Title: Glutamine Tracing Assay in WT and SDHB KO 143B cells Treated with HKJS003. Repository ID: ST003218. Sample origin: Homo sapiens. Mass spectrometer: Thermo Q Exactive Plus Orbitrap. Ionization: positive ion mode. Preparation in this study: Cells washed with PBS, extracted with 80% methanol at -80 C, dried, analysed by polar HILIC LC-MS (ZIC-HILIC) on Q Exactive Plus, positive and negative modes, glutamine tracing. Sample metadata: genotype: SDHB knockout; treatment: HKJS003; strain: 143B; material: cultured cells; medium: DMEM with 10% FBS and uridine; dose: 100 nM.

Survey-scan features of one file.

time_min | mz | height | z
9.46 | 83.061 | 5.4e5 | -
9.46 | 309.166 | 7.7e4 | -
9.46 | 560.471 | 5.7e4 | -
9.46 | 93.045 | 5.1e4 | -
9.46 | 122.007 | 4.1e4 | -
9.46 | 331.070 | 4.0e4 | -
9.46 | 186.124 | 3.9e4 | -
9.49 | 253.008 | 1.3e5 | -
9.49 | 157.989 | 1.2e5 | -
9.49 | 326.014 | 7.2e4 | -
9.49 | 172.170 | 4.4e4 | -
9.49 | 91.095 | 4.4e4 | -
9.51 | 133.100 | 1.2e5 | -
9.51 | 342.017 | 9.2e4 | -
9.51 | 105.104 | 8.9e4 | -
9.51 | 304.032 | 6.8e4 | -
9.51 | 262.907 | 6.3e4 | -
9.51 | 142.027 | 5.1e4 | -
9.51 | 708.512 | 3.5e4 | -
9.51 | 117.068 | 2.8e4 | -
9.54 | 278.910 | 5.3e4 | -
9.54 | 178.036 | 4.2e4 | -
9.54 | 152.069 | 3.9e4 | -
9.54 | 163.112 | 3.7e4 | -
9.54 | 214.107 | 3.7e4 | -
9.56 | 221.077 | 1.0e5 | -
9.56 | 276.084 | 5.9e4 | -
9.56 | 171.138 | 5.1e4 | -
9.56 | 421.983 | 4.5e4 | -
9.56 | 199.133 | 3.6e4 | -
9.56 | 685.204 | 3.5e4 | -
9.56 | 84.064 | 3.2e4 | -
9.58 | 144.982 | 5.6e5 | -
9.58 | 209.059 | 1.7e5 | -
9.58 | 357.056 | 8.5e4 | -
9.58 | 501.950 | 4.6e4 | -
9.58 | 104.115 | 4.5e4 | -
9.58 | 324.059 | 4.3e4 | -
9.58 | 308.100 | 2.9e4 | -
9.61 | 438.843 | 2.5e5 | -
9.61 | 283.019 | 2.1e5 | -
9.61 | 461.918 | 2.1e5 | -
9.61 | 311.101 | 8.5e4 | -
9.61 | 263.124 | 8.4e4 | -
9.61 | 310.087 | 8.3e4 | -
9.61 | 325.056 | 7.6e4 | -
9.61 | 104.112 | 5.4e4 | -
9.61 | 380.132 | 5.0e4 | -
9.61 | 218.943 | 4.6e4 | -
9.61 | 578.776 | 4.2e4 | -
9.61 | 204.008 | 4.0e4 | -
9.61 | 172.147 | 3.0e4 | -
9.63 | 416.861 | 5.0e5 | -
9.63 | 131.118 | 3.3e5 | -
9.63 | 336.894 | 3.2e5 | -
9.63 | 98.985 | 2.4e5 | -
9.63 | 140.011 | 1.6e5 | -
9.63 | 104.104 | 1.3e5 | -
9.63 | 253.093 | 1.2e5 | -
9.63 | 414.884 | 1.1e5 | -
9.63 | 433.887 | 8.5e4 | -
9.63 | 116.011 | 5.0e4 | -
9.63 | 237.955 | 3.7e4 | -
9.66 | 109.029 | 4.2e5 | -
9.66 | 338.076 | 3.1e5 | -
9.66 | 290.146 | 2.3e5 | -
9.66 | 306.095 | 2.2e5 | -
9.66 | 272.053 | 9.7e4 | -
9.66 | 638.929 | 9.2e4 | -
9.66 | 396.861 | 8.8e4 | -
9.66 | 279.992 | 8.2e4 | -
9.66 | 460.825 | 8.0e4 | -
9.66 | 476.828 | 5.2e4 | -
9.66 | 248.088 | 4.9e4 | -
9.66 | 209.154 | 4.3e4 | -
9.66 | 205.004 | 4.0e4 | -
9.66 | 168.066 | 4.0e4 | -
9.66 | 335.932 | 3.9e4 | -
9.66 | 475.947 | 3.3e4 | -
9.66 | 324.014 | 3.3e4 | -
9.66 | 192.033 | 3.2e4 | -
9.66 | 107.071 | 3.1e4 | -
9.66 | 97.065 | 3.1e4 | -
9.68 | 88.022 | 5.4e5 | -
9.68 | 134.027 | 4.2e5 | -
9.68 | 267.065 | 3.5e5 | -
9.68 | 320.021 | 3.4e5 | -
9.68 | 315.102 | 1.4e5 | -
9.68 | 357.934 | 1.2e5 | -
9.68 | 179.049 | 9.2e4 | -
9.68 | 81.034 | 6.9e4 | -
9.68 | 160.043 | 5.8e4 | -
9.68 | 482.997 | 5.5e4 | -
9.68 | 316.101 | 5.3e4 | -
9.68 | 239.070 | 5.2e4 | -
9.68 | 207.006 | 5.0e4 | -
9.68 | 297.243 | 4.6e4 | -
9.68 | 74.090 | 4.5e4 | -
9.68 | 190.050 | 3.9e4 | -
9.68 | 556.794 | 3.8e4 | -
